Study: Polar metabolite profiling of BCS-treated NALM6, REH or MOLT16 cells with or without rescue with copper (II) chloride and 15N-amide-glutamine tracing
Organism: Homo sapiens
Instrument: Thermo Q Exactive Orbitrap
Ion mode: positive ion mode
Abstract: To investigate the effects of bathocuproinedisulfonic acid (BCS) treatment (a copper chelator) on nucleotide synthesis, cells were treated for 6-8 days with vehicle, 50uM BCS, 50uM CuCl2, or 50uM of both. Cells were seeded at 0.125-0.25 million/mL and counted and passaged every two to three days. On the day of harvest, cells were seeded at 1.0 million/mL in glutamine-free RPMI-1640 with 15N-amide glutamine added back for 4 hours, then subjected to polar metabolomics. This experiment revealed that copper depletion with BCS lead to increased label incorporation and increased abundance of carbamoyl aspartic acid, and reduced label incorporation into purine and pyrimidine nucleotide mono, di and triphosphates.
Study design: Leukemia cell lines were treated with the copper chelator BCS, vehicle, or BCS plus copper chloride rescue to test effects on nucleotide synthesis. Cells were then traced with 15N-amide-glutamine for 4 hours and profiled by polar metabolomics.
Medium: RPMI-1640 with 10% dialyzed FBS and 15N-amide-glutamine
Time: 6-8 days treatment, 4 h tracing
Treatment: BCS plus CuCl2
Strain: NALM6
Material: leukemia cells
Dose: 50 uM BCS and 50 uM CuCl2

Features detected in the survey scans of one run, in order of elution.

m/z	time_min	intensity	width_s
223.119	4.62	8.8e4	35
180.066	4.62	8.5e4	26
352.319	4.62	8.1e4	29
398.009	4.62	8.1e4	15
229.119	4.62	7.8e4	23
266.022	4.62	7.6e4	20
339.025	4.62	7.4e4	12
307.048	4.62	7.4e4	20
201.087	4.64	4.6e5	35
200.184	4.64	1.1e5	178
158.045	4.64	9.1e4	16
76.039	4.69	3.9e5	13
102.074	4.69	8.2e4	19
146.081	4.69	7.8e4	28
111.081	4.74	1.8e5	17
70.065	4.74	9.6e4	57
199.118	4.74	8.6e4	12
165.066	4.74	8.3e4	42
253.116	4.76	2.6e5	19
187.181	4.76	9.1e4	26
111.075	4.76	8.7e4	16
231.097	4.78	1.9e5	38
175.110	4.83	9.1e5	22
254.124	4.83	5.6e5	26
257.115	4.83	1.5e5	25
152.108	4.83	7.5e4	20
90.108	4.86	9.5e4	12
128.101	4.88	5.6e5	22
221.121	4.88	2.4e5	74
118.065	4.88	1.3e5	54
338.340	4.88	8.9e4	7
184.061	4.91	9.6e4	49
257.039	4.93	1.5e5	15
242.067	4.93	7.9e4	20
186.076	5.00	7.5e5	25
173.038	5.03	1.0e5	19
124.082	5.05	3.2e5	13
168.066	5.05	2.1e5	29
155.093	5.08	8.8e5	6
169.108	5.08	8.3e5	6
127.087	5.08	7.5e5	6
132.102	5.08	6.6e5	6
170.093	5.08	6.5e5	6
166.098	5.08	6.4e5	6
128.082	5.08	6.0e5	7
152.082	5.08	6.0e5	6
181.109	5.08	6.0e5	6
193.109	5.08	6.0e5	6
114.103	5.08	5.6e5	6
168.113	5.08	5.4e5	6
129.102	5.08	5.4e5	6
102.066	5.08	5.3e5	6
117.066	5.08	5.3e5	6
145.097	5.08	5.1e5	6
165.077	5.08	5.1e5	6
131.082	5.08	5.0e5	6
175.098	5.08	4.7e5	6
197.104	5.08	4.5e5	6
116.082	5.08	4.4e5	6
194.104	5.08	4.4e5	6
101.107	5.08	4.2e5	6
155.129	5.08	4.2e5	6
225.069	5.08	3.9e5	6
158.093	5.08	3.9e5	6
123.067	5.08	3.9e5	6
208.119	5.08	3.8e5	6
209.103	5.08	3.7e5	6
195.088	5.08	3.6e5	6
144.113	5.08	3.6e5	7
114.066	5.08	3.6e5	6
141.077	5.08	3.5e5	6
183.124	5.08	3.4e5	6
184.108	5.08	3.3e5	7
142.061	5.08	3.3e5	6
139.087	5.08	3.2e5	6
205.108	5.08	3.2e5	7
146.093	5.08	3.1e5	12
144.077	5.08	3.1e5	6
185.103	5.08	3.1e5	7
164.082	5.08	3.0e5	6
182.093	5.08	3.0e5	6
191.093	5.08	3.0e5	7
156.113	5.08	2.9e5	6
168.077	5.08	2.9e5	6
222.098	5.08	2.8e5	6
84.056	5.08	2.6e5	6
178.098	5.08	2.6e5	7
100.051	5.08	2.5e5	12
207.124	5.08	2.5e5	10
294.053	5.08	2.4e5	10
171.088	5.08	2.4e5	10
218.103	5.08	2.4e5	6
217.119	5.08	2.4e5	6
180.113	5.08	2.3e5	7
213.098	5.08	2.3e5	6
141.102	5.08	2.2e5	7
171.124	5.08	2.1e5	7
224.114	5.08	2.0e5	9
177.077	5.08	2.0e5	6
188.093	5.08	2.0e5	6
